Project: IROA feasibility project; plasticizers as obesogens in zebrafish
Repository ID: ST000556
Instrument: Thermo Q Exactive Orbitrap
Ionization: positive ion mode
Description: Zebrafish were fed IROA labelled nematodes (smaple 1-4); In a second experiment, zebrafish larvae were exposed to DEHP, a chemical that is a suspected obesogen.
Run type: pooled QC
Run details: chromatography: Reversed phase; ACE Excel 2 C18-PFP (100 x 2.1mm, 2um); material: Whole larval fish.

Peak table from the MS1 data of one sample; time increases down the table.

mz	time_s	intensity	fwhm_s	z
109.028	43	9.5e5	2	-
315.127	43	7.3e5	1	1
298.051	43	2.7e5	1	-
168.006	43	2.1e5	2	-
115.039	43	2.1e5	2	-
81.033	43	2.1e5	2	-
206.124	43	1.9e5	1	-
325.113	44	1.4e6	2	1
163.060	44	1.0e6	2	1
171.089	44	7.9e5	2	-
144.065	44	7.4e5	2	-
96.068	44	2.3e5	3	-
89.035	44	1.3e5	2	-
74.060	44	1.1e6	3	1
177.123	44	5.4e5	2	-
391.101	44	5.1e5	1	1
168.065	44	4.8e5	2	-
183.086	44	3.9e5	2	-
88.039	44	2.5e5	3	-
165.075	44	2.1e5	2	-
407.075	44	2.1e5	2	-
91.039	44	2.0e5	2	-
103.039	44	1.8e5	2	-
448.142	44	1.5e5	2	-
106.086	44	1.5e5	1	-
390.105	44	1.3e5	1	-
174.019	44	8.7e5	2	-
87.044	44	4.7e5	2	-
105.055	44	3.3e5	3	-
265.023	44	2.2e5	5	-
123.065	44	1.9e5	3	-
290.075	44	1.7e5	2	-
233.063	44	1.6e5	4	-
159.113	44	1.6e5	2	-
153.076	44	1.5e5	1	-
196.081	44	1.4e5	2	-
135.065	44	1.4e5	2	-
180.086	44	1.2e6	4	1
152.038	44	1.1e6	2	1
189.993	44	2.3e5	2	-
468.141	44	6.9e5	1	1
173.129	44	3.1e5	2	-
484.114	44	2.5e5	1	-
446.160	44	2.2e5	1	-
186.053	44	1.7e5	1	-
467.144	44	1.4e5	1	-
219.047	45	1.9e5	1	-
252.106	45	2.5e5	3	-
157.169	45	1.4e6	2	1
122.069	45	1.3e6	2	1
192.024	45	1.2e6	2	1
186.016	45	5.8e5	2	1
207.998	45	5.2e5	2	-
372.086	45	1.8e5	2	-
366.070	45	1.4e5	2	-
204.009	45	1.4e6	2	1
177.087	45	1.0e6	2	1
537.195	45	3.1e5	1	-
227.063	45	2.5e5	2	-
338.050	45	2.1e5	2	-
230.060	45	2.0e5	2	-
244.079	45	1.9e5	6	-
149.058	45	1.7e5	2	-
449.124	45	1.4e5	1	-
210.017	45	4.0e5	2	1
154.134	45	3.7e5	2	-
255.027	45	3.6e5	2	-
143.054	45	2.3e5	2	-
200.044	45	2.1e5	3	-
225.991	45	2.0e5	2	-
199.069	45	1.6e5	2	-
210.967	45	1.6e5	2	-
220.105	46	9.5e5	1	1
110.029	46	8.1e5	2	-
150.112	46	6.1e5	1	-
220.067	46	5.7e5	2	-
178.107	46	4.4e5	2	-
236.079	46	4.2e5	1	-
93.055	46	2.9e5	1	-
140.045	46	2.6e5	2	-
236.041	46	2.4e5	2	-
194.995	46	2.4e5	2	-
325.054	46	1.8e5	2	-
120.102	46	9.1e5	2	-
245.073	46	2.1e5	2	-
265.056	46	2.1e5	2	-
98.996	46	2.1e5	2	-
178.548	46	1.9e5	1	-
180.043	46	1.8e5	2	-
373.181	46	1.8e5	1	-
205.024	46	9.6e5	2	-
149.026	46	4.8e5	2	-
309.128	46	4.2e5	3	-
220.997	46	2.9e5	2	-
177.100	46	2.2e5	2	-
149.033	46	1.9e5	3	-
175.071	46	1.9e5	2	-
191.066	46	1.6e5	3	-
144.992	46	5.9e5	3	-
306.213	46	3.6e5	1	-
70.065	46	1.6e5	2	-
98.024	46	1.5e5	3	-
133.097	46	1.5e5	3	-
305.113	46	1.4e5	1	-
113.071	46	3.1e5	2	-
164.128	46	2.7e5	1	-
315.164	46	2.3e5	1	-
292.150	46	2.3e5	1	1
126.037	46	2.1e5	2	-
74.023	46	1.8e5	3	-
137.045	46	1.5e5	2	-
181.008	46	1.4e5	2	-
105.026	47	2.1e5	2	-
194.556	47	1.4e5	1	-
93.055	47	1.2e6	2	1
159.026	47	8.6e5	2	-
139.531	47	6.5e5	3	-
156.036	47	6.3e5	1	2
75.044	47	5.6e5	2	-
117.066	47	3.9e5	2	-
100.029	47	3.4e5	3	-
88.521	47	2.8e5	3	-
237.038	47	2.6e5	2	-
281.207	47	1.3e5	1	-
134.081	47	1.1e6	3	-
112.028	47	8.3e5	1	-
177.007	47	7.2e5	2	-
273.120	47	5.4e5	2	1
134.027	47	4.6e5	2	-
104.528	47	4.1e5	2	-
117.055	47	3.2e5	4	-
70.013	47	2.7e5	1	-
207.097	47	1.8e5	3	-
91.039	47	1.8e5	2	-
117.519	47	1.3e5	2	-
95.523	47	6.5e5	1	-
100.050	47	2.3e5	1	-
192.979	47	2.0e5	1	-
126.523	47	1.3e5	1	-
130.526	47	2.3e5	2	-
145.096	47	1.4e5	2	-
129.065	47	1.4e5	1	-
181.032	48	7.9e5	2	-
310.113	48	2.8e5	3	-
128.521	48	2.5e5	2	-
130.966	48	2.2e5	3	-
137.527	48	1.7e5	2	-
143.063	48	1.7e5	2	-
119.083	48	7.2e5	2	-
148.038	48	7.0e5	2	-
192.046	48	3.4e5	2	2
158.040	48	1.3e5	3	-
141.036	48	2.5e5	3	-
161.093	48	2.4e5	2	-
116.046	48	6.7e5	2	-
230.072	48	3.2e5	1	-
116.053	48	2.0e5	4	-
170.033	48	1.4e5	1	-
147.065	48	1.1e6	5	-
263.071	48	5.6e5	2	2
162.076	48	3.7e5	3	-
274.082	48	2.9e5	2	2
222.096	48	2.7e5	3	-
91.028	48	2.1e5	3	-
203.139	48	1.8e5	2	-
203.031	49	5.6e5	2	-
265.000	49	3.8e5	2	-
263.086	49	3.3e5	6	-
106.110	49	2.6e5	1	-
225.108	49	2.0e5	2	-
382.054	49	1.5e5	2	-
186.076	49	1.4e5	3	-
249.027	49	6.1e5	3	-
192.035	49	5.8e5	2	2
204.087	49	5.5e5	3	-
152.046	49	5.1e5	3	-
263.053	49	2.2e5	2	-
189.073	49	2.0e5	2	-
188.091	49	2.0e5	1	-
120.025	49	1.6e5	3	-
329.143	49	9.1e5	2	1
81.033	49	8.9e5	2	1
274.068	49	5.7e5	2	2
105.104	49	5.3e5	2	-
413.097	49	4.4e5	2	1
191.102	49	3.4e5	2	-
131.070	49	3.1e5	2	-
204.562	49	2.9e5	2	-
193.054	49	2.6e5	2	-
123.544	49	2.1e5	2	-
351.125	49	2.0e5	2	-
258.094	49	2.0e5	2	-
214.065	49	1.6e5	2	-
162.112	49	1.4e5	1	-
111.044	49	1.1e6	2	-
122.528	49	8.7e5	3	-
178.053	49	3.9e5	2	-
210.097	49	1.6e5	1	-
141.041	49	1.4e5	2	-
132.035	49	4.1e5	3	-
